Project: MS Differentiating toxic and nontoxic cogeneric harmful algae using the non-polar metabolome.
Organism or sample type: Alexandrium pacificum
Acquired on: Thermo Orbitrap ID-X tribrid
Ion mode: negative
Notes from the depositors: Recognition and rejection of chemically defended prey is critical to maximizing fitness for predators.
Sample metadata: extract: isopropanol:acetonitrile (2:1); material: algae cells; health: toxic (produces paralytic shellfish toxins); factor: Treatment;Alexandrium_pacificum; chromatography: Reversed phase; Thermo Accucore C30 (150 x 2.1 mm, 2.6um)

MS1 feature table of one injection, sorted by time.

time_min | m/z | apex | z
2.29 | 761.461 | 1.7e5 | -
2.29 | 665.463 | 1.1e5 | -
2.29 | 553.389 | 9.9e4 | -
2.29 | 711.415 | 8.7e4 | -
2.30 | 555.426 | 2.8e5 | -
2.30 | 953.145 | 2.7e5 | -
2.30 | 596.380 | 2.0e5 | -
2.30 | 829.475 | 1.9e5 | 1
2.30 | 1067.123 | 1.6e5 | -
2.30 | 667.388 | 1.1e5 | -
2.30 | 557.442 | 9.8e4 | -
2.30 | 624.456 | 9.5e4 | -
2.30 | 329.270 | 9.0e4 | -
2.31 | 502.376 | 3.6e5 | -
2.31 | 379.234 | 3.5e5 | -
2.31 | 597.437 | 3.1e5 | 1
2.31 | 656.476 | 2.6e5 | -
2.31 | 844.631 | 2.2e5 | -
2.31 | 449.312 | 2.1e5 | -
2.31 | 552.369 | 1.6e5 | -
2.31 | 231.932 | 1.6e5 | -
2.31 | 373.296 | 1.4e5 | -
2.31 | 709.489 | 1.3e5 | -
2.31 | 570.445 | 1.2e5 | -
2.31 | 753.516 | 1.1e5 | -
2.31 | 579.027 | 9.3e4 | -
2.31 | 635.452 | 9.2e4 | -
2.31 | 194.989 | 8.5e4 | -
2.32 | 509.386 | 4.9e5 | -
2.32 | 656.333 | 4.4e5 | 1
2.32 | 655.338 | 4.4e5 | 1
2.32 | 541.412 | 3.9e5 | 1
2.32 | 1079.794 | 3.9e5 | 1
2.32 | 625.468 | 3.8e5 | -
2.32 | 449.364 | 3.5e5 | 1
2.32 | 639.484 | 3.5e5 | -
2.32 | 643.421 | 3.3e5 | 1
2.32 | 553.412 | 3.3e5 | -
2.32 | 1019.559 | 3.1e5 | 1
2.32 | 741.354 | 2.9e5 | -
2.32 | 655.473 | 2.9e5 | -
2.32 | 421.309 | 2.7e5 | -
2.32 | 465.336 | 2.6e5 | -
2.32 | 637.468 | 2.4e5 | -
2.32 | 512.405 | 2.3e5 | -
2.32 | 667.515 | 2.3e5 | -
2.32 | 593.346 | 2.2e5 | -
2.32 | 711.505 | 2.2e5 | -
2.32 | 437.258 | 2.0e5 | -
2.32 | 698.371 | 1.9e5 | -
2.32 | 641.463 | 1.7e5 | -
2.32 | 877.499 | 1.7e5 | -
2.32 | 789.492 | 1.6e5 | -
2.32 | 627.447 | 1.6e5 | -
2.32 | 439.284 | 1.6e5 | -
2.32 | 693.495 | 1.5e5 | -
2.32 | 874.507 | 1.5e5 | -
2.32 | 1017.543 | 1.4e5 | 1
2.32 | 480.378 | 1.3e5 | -
2.32 | 723.505 | 1.3e5 | -
2.32 | 751.443 | 1.2e5 | -
2.32 | 828.463 | 1.2e5 | -
2.32 | 503.352 | 1.2e5 | -
2.32 | 469.030 | 1.0e5 | -
2.32 | 649.468 | 1.0e5 | -
2.32 | 619.458 | 1.0e5 | -
2.32 | 819.469 | 9.7e4 | -
2.32 | 725.430 | 9.7e4 | -
2.32 | 989.548 | 9.2e4 | -
2.33 | 861.468 | 3.5e5 | 1
2.33 | 695.510 | 2.3e5 | -
2.33 | 683.510 | 1.8e5 | -
2.33 | 405.016 | 1.7e5 | -
2.33 | 1665.957 | 1.6e5 | -
2.33 | 757.436 | 1.6e5 | -
2.33 | 524.360 | 1.6e5 | -
2.33 | 226.995 | 1.4e5 | -
2.33 | 428.159 | 1.4e5 | -
2.33 | 377.282 | 1.2e5 | -
2.33 | 765.552 | 1.2e5 | -
2.33 | 368.999 | 1.1e5 | -
2.33 | 725.521 | 1.1e5 | -
2.33 | 795.563 | 1.0e5 | -
2.33 | 537.018 | 9.8e4 | -
2.33 | 451.039 | 9.2e4 | -
2.33 | 512.360 | 8.6e4 | -
2.34 | 889.499 | 3.2e5 | 1
2.34 | 411.359 | 2.9e5 | -
2.34 | 619.361 | 2.6e5 | -
2.34 | 931.471 | 2.1e5 | 1
2.34 | 599.452 | 1.8e5 | -
2.34 | 620.356 | 1.4e5 | -
2.34 | 387.026 | 1.1e5 | -
2.34 | 1265.982 | 1.1e5 | -
2.34 | 556.429 | 9.9e4 | -
2.35 | 715.404 | 4.9e5 | 2
2.35 | 539.306 | 1.6e5 | -
2.35 | 961.531 | 1.0e5 | -
2.36 | 1037.563 | 2.6e5 | -
2.37 | 871.485 | 3.7e5 | 1
2.37 | 438.267 | 2.4e5 | -
2.37 | 1081.139 | 2.1e5 | -
2.37 | 777.642 | 1.9e5 | -
2.37 | 967.161 | 1.6e5 | -
2.37 | 667.421 | 1.0e5 | -
2.37 | 601.028 | 1.0e5 | -
2.38 | 349.241 | 3.3e5 | -
2.38 | 669.377 | 1.8e5 | -
2.38 | 607.385 | 1.6e5 | -
2.38 | 908.574 | 1.4e5 | -
2.39 | 853.477 | 3.4e5 | -
2.39 | 681.494 | 2.8e5 | -
2.39 | 669.494 | 2.6e5 | -
2.39 | 353.142 | 2.2e5 | -
2.39 | 371.316 | 2.0e5 | -
2.39 | 655.479 | 1.8e5 | -
2.39 | 869.473 | 1.8e5 | -
2.39 | 711.541 | 1.4e5 | -
2.39 | 437.268 | 1.3e5 | -
2.39 | 583.457 | 5.1e5 | 1
2.39 | 463.380 | 5.0e5 | 1
2.39 | 598.328 | 4.7e5 | -
2.39 | 595.457 | 4.5e5 | 1
2.39 | 443.302 | 4.2e5 | -
2.39 | 894.541 | 4.2e5 | 1
2.39 | 481.427 | 4.0e5 | 1
2.39 | 173.435 | 3.6e5 | -
2.39 | 454.362 | 3.5e5 | -
2.39 | 969.504 | 3.3e5 | 1
2.39 | 597.473 | 3.3e5 | -
2.39 | 623.452 | 2.8e5 | 1
2.39 | 441.395 | 2.6e5 | -
2.39 | 438.367 | 2.4e5 | -
2.39 | 597.413 | 2.4e5 | -
2.39 | 643.338 | 2.3e5 | -
2.39 | 497.349 | 2.3e5 | -
2.39 | 653.463 | 2.3e5 | -
2.39 | 383.353 | 2.3e5 | -
2.39 | 697.526 | 2.2e5 | -
2.39 | 759.451 | 2.0e5 | -
2.39 | 707.510 | 1.8e5 | -
2.39 | 600.325 | 1.8e5 | -
2.39 | 640.487 | 1.6e5 | -
2.39 | 626.471 | 1.6e5 | -
2.39 | 577.447 | 1.6e5 | -
2.39 | 430.270 | 1.6e5 | -
2.39 | 849.501 | 1.5e5 | -
2.39 | 535.402 | 1.5e5 | -
2.39 | 679.479 | 1.5e5 | -
2.39 | 428.270 | 1.3e5 | -
2.39 | 655.443 | 1.3e5 | -
2.39 | 156.066 | 1.1e5 | -
2.40 | 735.520 | 5.4e5 | 1
2.40 | 807.451 | 5.3e5 | 1
2.40 | 537.417 | 4.7e5 | 1
2.40 | 831.457 | 4.7e5 | 1
2.40 | 523.402 | 4.5e5 | 1
2.40 | 909.481 | 4.3e5 | 1
2.40 | 607.458 | 4.2e5 | 1
2.40 | 611.452 | 4.1e5 | 1
2.40 | 398.328 | 4.0e5 | -
2.40 | 618.377 | 3.9e5 | -
2.40 | 455.302 | 3.9e5 | -
2.40 | 509.362 | 3.9e5 | -
2.40 | 707.420 | 3.9e5 | 1
2.40 | 541.449 | 3.8e5 | 1
2.40 | 579.426 | 3.3e5 | -
2.40 | 653.500 | 3.3e5 | 1
2.40 | 785.426 | 3.3e5 | -
2.40 | 842.491 | 3.3e5 | -
2.40 | 675.425 | 3.2e5 | -
2.40 | 355.321 | 3.2e5 | -
2.40 | 621.473 | 3.1e5 | 1
2.40 | 498.425 | 3.1e5 | -
2.40 | 553.389 | 2.9e5 | -
2.40 | 843.428 | 2.7e5 | -
2.40 | 568.325 | 2.6e5 | -
2.40 | 593.442 | 2.6e5 | -
2.40 | 665.500 | 2.5e5 | -
2.40 | 783.426 | 2.5e5 | -
2.40 | 609.437 | 2.5e5 | -
2.40 | 255.233 | 2.4e5 | -
2.40 | 641.440 | 2.3e5 | -
2.40 | 651.484 | 2.3e5 | -
2.40 | 663.521 | 2.3e5 | -
2.40 | 401.291 | 2.3e5 | -
2.40 | 685.466 | 2.2e5 | -
2.40 | 341.269 | 2.1e5 | -
2.40 | 455.338 | 2.1e5 | -
2.40 | 627.484 | 2.1e5 | -
2.40 | 487.299 | 2.0e5 | -
2.40 | 565.410 | 1.9e5 | -
2.40 | 357.301 | 1.8e5 | -
2.40 | 325.184 | 1.7e5 | -
2.40 | 734.524 | 1.7e5 | -
2.40 | 821.485 | 1.7e5 | -
2.40 | 613.468 | 1.6e5 | -
2.40 | 413.364 | 1.6e5 | -
2.40 | 563.431 | 1.6e5 | -
2.40 | 653.427 | 1.6e5 | -
